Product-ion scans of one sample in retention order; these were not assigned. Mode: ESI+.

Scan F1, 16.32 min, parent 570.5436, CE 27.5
strong (>30%): 57.0703 67.0544 71.0859 81.0703 83.0863 85.1012 91.9514 95.0859 564.2620 570.5441
medium (5-30%): 71.9233 72.0079 100.0051 116.0321

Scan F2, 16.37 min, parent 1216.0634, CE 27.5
strong (>30%): 91.9536 577.5193 661.5389
medium (5-30%): 91.9481 91.9590 105.0257 249.1082 309.2801 420.6668 439.3776 461.3585 537.0172 610.8038 808.5024

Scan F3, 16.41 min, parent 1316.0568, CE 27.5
strong (>30%): 91.9480 91.9531 116.0081 399.6566 477.9377 595.5283 670.7510 676.6199 918.6205

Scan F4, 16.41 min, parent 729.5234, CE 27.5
strong (>30%): 91.9531 661.5397
medium (5-30%): 183.1766 309.1486 355.1782 439.3780 461.3611 496.5226 724.7626

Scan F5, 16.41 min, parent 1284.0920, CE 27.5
strong (>30%): 91.9517 661.5383
medium (5-30%): 131.1083 264.3040 555.6194 667.2512 732.8210 965.2763

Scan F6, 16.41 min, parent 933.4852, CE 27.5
strong (>30%): 90.9769 91.9520 158.9648 226.9522
medium (5-30%): 241.0962 255.8051 270.1118 292.1672 318.7106 371.8150 564.2444 588.7287 739.3517 819.2263

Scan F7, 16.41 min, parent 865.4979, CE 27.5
strong (>30%): 73.1019 91.9480 91.9533 113.0355 158.9650 202.1022 227.8210 253.8368 279.3035

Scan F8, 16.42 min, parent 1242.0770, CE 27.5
strong (>30%): 91.9496 603.5314 661.5341
medium (5-30%): 94.0255 97.1336 314.2238 372.2077 461.3638 514.9363 656.6581 841.6737 1118.5547 1182.9819

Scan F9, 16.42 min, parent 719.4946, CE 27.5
strong (>30%): 80.9481 91.9485
medium (5-30%): 73.9011 256.0606 661.5342

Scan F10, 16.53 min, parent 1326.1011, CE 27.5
strong (>30%): 91.9531 661.5395 687.5547
medium (5-30%): 108.9600 504.2513 1228.6470 1241.2413

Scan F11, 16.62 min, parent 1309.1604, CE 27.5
strong (>30%): 670.6100
medium (5-30%): 91.9490 91.9549 330.8725 644.5919 848.9429 912.2485

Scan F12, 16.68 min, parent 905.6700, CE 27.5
strong (>30%): 654.6180 778.6104
medium (5-30%): 86.0967 146.9823 184.0739 837.6851
weak (<5%): 71.0734 91.9539 614.6168 654.7802

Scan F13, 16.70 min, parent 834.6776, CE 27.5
strong (>30%): 834.6831
medium (5-30%): 78.8769 91.9498 132.9590 184.0747 210.2238 321.0663
weak (<5%): 58.9787

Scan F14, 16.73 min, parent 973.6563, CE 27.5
strong (>30%): 654.6176 778.6111
medium (5-30%): 86.0965 91.9521 146.9821 654.5117 837.6917
weak (<5%): 98.9530 526.0098 778.4748

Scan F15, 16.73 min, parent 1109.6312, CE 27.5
strong (>30%): 654.6177 778.6102 837.6849
medium (5-30%): 86.0965 91.9508 124.0687 146.9820 188.8349 565.4598 728.4391 732.6708
weak (<5%): 138.0171 145.0056 200.8465

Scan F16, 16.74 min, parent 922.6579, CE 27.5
strong (>30%): 91.9522 654.6176 778.6125
medium (5-30%): 78.0206 80.1112 86.0969 99.1264 146.9828 184.0742 187.8041 252.7821 729.5198 837.6746

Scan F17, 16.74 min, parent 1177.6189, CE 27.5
strong (>30%): 91.9538 654.6160 778.6099 837.6885
medium (5-30%): 86.0967 91.9475 94.0280 360.1011 394.1042 782.9991 940.9624 1033.5710

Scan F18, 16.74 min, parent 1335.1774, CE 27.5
strong (>30%): 109.8629 177.1539 221.8659 398.2681 444.1816 644.5899 645.5969 713.5739 714.5781 744.6882 805.9807 896.4737 905.6460

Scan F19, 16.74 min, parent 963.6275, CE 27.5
strong (>30%): 86.0967 91.9513 654.6191 778.6035
medium (5-30%): 510.2905 616.0681 837.6785

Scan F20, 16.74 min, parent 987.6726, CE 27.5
strong (>30%): 654.6170 778.6048
medium (5-30%): 84.0173 86.0965 91.9491 91.9548 138.1746 146.9814 472.2654 574.1581 574.2435 763.0265 837.6809 884.8436

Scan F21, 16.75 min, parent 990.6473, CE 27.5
strong (>30%): 86.0965 654.6237 778.6057 837.6767 854.6038
medium (5-30%): 91.9521 219.8709 282.7868 282.8258 344.7979 429.9455 682.3796 731.9520 967.8120

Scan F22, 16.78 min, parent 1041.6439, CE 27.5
strong (>30%): 654.6183 778.6100 837.6807
medium (5-30%): 86.0965 91.9519 146.9821 550.1141 778.4703
weak (<5%): 110.8814 116.8956 218.7502

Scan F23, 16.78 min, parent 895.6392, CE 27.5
strong (>30%): 654.6180 778.6130
medium (5-30%): 86.0966 91.9537 98.0183 137.0038 146.9822 229.1874 268.0271 735.1439 837.6757

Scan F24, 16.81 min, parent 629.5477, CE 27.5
strong (>30%): 629.5488
medium (5-30%): 67.9965 81.0204 91.9484 91.9543 151.1174 276.8043 391.0995 585.8646

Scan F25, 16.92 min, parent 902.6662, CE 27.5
strong (>30%): 91.9536 834.6781
medium (5-30%): 85.9465 157.1227 249.1478 276.9306 286.2939 543.2167 779.3754 885.6449

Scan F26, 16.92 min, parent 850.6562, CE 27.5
strong (>30%): 91.9478 91.9531 146.9821 171.8595 184.0735 250.3062 260.8976 477.1396 504.0709 513.5955 515.2462 611.2280 791.5908 850.6466

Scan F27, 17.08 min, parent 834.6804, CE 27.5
strong (>30%): 834.6827
medium (5-30%): 91.9516 184.0746
weak (<5%): 109.8715 155.0714 162.0348 194.1354 388.6729 656.4777 672.7286 751.0887 766.4965

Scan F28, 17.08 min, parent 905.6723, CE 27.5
strong (>30%): 654.6162 778.6158
medium (5-30%): 86.0966 91.9525 146.9820 182.1732 184.0739 308.0661 355.0449 837.6777

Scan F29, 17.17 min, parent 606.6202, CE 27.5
strong (>30%): 91.9516 340.3586 606.6190
medium (5-30%): 134.0711 284.2964

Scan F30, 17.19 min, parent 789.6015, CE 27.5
strong (>30%): 184.0737
medium (5-30%): 66.9391 91.9494 91.9554 126.9125 185.0770 199.8925 351.2297 357.3397 361.0054 747.3994 789.5979

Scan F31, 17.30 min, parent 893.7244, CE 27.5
strong (>30%): 91.9534 146.9823 277.2171 613.4818 893.7144
medium (5-30%): 67.0549 105.9527 151.1123 245.0314 375.1504 412.6814 541.2523 710.6138 732.2726

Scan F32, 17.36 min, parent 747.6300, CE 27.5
strong (>30%): 91.9479 91.9530 135.0874 233.1182 316.9625 527.4973
medium (5-30%): 57.0759

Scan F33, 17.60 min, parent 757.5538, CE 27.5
strong (>30%): 689.5709
medium (5-30%): 90.9772 91.9501 183.1751 211.2061 439.3798 461.3617 467.4107 489.3949
weak (<5%): 134.9515 156.1801 207.0937

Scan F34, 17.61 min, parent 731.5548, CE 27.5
strong (>30%): 690.5756
medium (5-30%): 79.0164 91.9533 424.4661 467.4036 468.4147 489.3964 490.3951 584.8109 654.7155 690.4751

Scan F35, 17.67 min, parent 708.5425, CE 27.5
strong (>30%): 91.9512 487.7189
medium (5-30%): 51.0636 153.0465 168.1726 196.1015

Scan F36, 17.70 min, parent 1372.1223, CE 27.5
strong (>30%): 144.8669 282.7332 595.2778 702.0002 1185.4128

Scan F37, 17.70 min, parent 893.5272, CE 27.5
strong (>30%): 91.9478 91.9541 158.9650 319.2251 597.4891 613.4787 637.4796
medium (5-30%): 69.9122 85.8647 119.1219 127.0838 137.9559 722.3566

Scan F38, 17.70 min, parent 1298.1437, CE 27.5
strong (>30%): 91.9486 91.9548 158.8497 176.7930 521.7678 631.5598 689.5638 715.5767

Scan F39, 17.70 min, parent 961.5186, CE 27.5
strong (>30%): 90.9773 91.9516 158.9651 226.9522
medium (5-30%): 86.0291 90.0545 219.8004 282.0016 360.2014 494.0047 506.0761 539.6149 655.1461

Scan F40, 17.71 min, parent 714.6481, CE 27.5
strong (>30%): 91.9513
medium (5-30%): 61.0397 117.0814 426.0453

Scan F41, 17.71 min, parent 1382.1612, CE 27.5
strong (>30%): 689.5709 715.5867
medium (5-30%): 411.3477 433.3297 439.3817 461.3616 467.4119 489.3922 493.4268 515.4095 543.4415
weak (<5%): 109.1017 183.1753 521.4555

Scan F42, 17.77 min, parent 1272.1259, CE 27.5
strong (>30%): 91.9507 605.5461 689.5687
medium (5-30%): 111.0035 127.0104 137.0262 329.2505 335.8850 397.7446 415.4457 540.5490 613.5708

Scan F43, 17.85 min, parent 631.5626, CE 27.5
strong (>30%): 91.9518 631.5536
medium (5-30%): 52.9965 151.0947 171.9920 206.2477 252.0733 606.9797

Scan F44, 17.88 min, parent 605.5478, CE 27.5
strong (>30%): 91.9526 605.5451
medium (5-30%): 76.9875 271.2450

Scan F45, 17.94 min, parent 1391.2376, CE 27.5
strong (>30%): 672.6283 741.6036
medium (5-30%): 461.3592 519.4443 541.4230
weak (<5%): 117.1076 315.6704 504.1436

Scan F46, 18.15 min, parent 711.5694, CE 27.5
strong (>30%): 325.2148 343.2259 711.5688
medium (5-30%): 91.9498 141.9605 250.9793 575.0861

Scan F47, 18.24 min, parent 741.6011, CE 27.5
strong (>30%): 91.9518 741.5953
medium (5-30%): 58.9183 115.9409

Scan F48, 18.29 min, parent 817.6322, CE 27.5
strong (>30%): 91.9500 184.0741
medium (5-30%): 60.0057 64.9744 95.9429 283.1317 376.8112 383.7597 676.5446

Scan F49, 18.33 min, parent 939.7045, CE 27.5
strong (>30%): 91.9497 317.2087 939.7095
medium (5-30%): 215.8297 253.8521 635.4607 645.4883 659.4536

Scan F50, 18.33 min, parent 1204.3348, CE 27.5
strong (>30%): 91.9516 239.0959 299.0629 359.0279
medium (5-30%): 200.9404 225.0448 226.9520 350.3053 382.4510 712.4760 759.8503 1189.9628

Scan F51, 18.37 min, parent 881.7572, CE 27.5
strong (>30%): 91.9487 91.9551 95.0857 184.0741 261.2222 328.2625
medium (5-30%): 85.0588 97.1015 121.1020 151.1131 154.9045

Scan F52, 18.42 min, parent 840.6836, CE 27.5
strong (>30%): 91.9507
medium (5-30%): 131.8346 142.1750 197.0804 438.3681

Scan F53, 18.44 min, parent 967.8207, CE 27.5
strong (>30%): 184.0739
medium (5-30%): 86.0970 91.9503
weak (<5%): 123.1519 146.0168 255.2149 321.3046 950.1953

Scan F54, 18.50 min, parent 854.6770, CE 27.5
strong (>30%): 91.9520
medium (5-30%): 60.0561 117.8901 327.2796 425.3719 535.3793 790.3384

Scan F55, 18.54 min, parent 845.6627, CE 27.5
strong (>30%): 91.9528 184.0740 845.6608
medium (5-30%): 107.9490

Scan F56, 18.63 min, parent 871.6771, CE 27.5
strong (>30%): 91.9493 179.1430 184.0735 339.3981 415.3430 499.8136 644.7051

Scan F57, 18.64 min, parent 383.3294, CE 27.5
strong (>30%): 383.3317
medium (5-30%): 81.0702 82.0325 91.9536 124.0097

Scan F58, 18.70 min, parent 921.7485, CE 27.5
strong (>30%): 90.9769 91.9534 158.9640 619.4648
medium (5-30%): 90.9817 91.9486 137.9668 226.9531 595.7579 617.4582 639.4932 667.4622

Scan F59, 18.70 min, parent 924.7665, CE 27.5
strong (>30%): 91.9525 127.0984 183.0793 184.0747 328.9502

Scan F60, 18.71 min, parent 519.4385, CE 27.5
strong (>30%): 57.0704 67.0545 69.0702 91.9521 95.0861 332.0797 385.1025 479.8411 519.4374
medium (5-30%): 55.9213

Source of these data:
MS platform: Thermo Q Exactive Orbitrap
Run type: pooled QC
Run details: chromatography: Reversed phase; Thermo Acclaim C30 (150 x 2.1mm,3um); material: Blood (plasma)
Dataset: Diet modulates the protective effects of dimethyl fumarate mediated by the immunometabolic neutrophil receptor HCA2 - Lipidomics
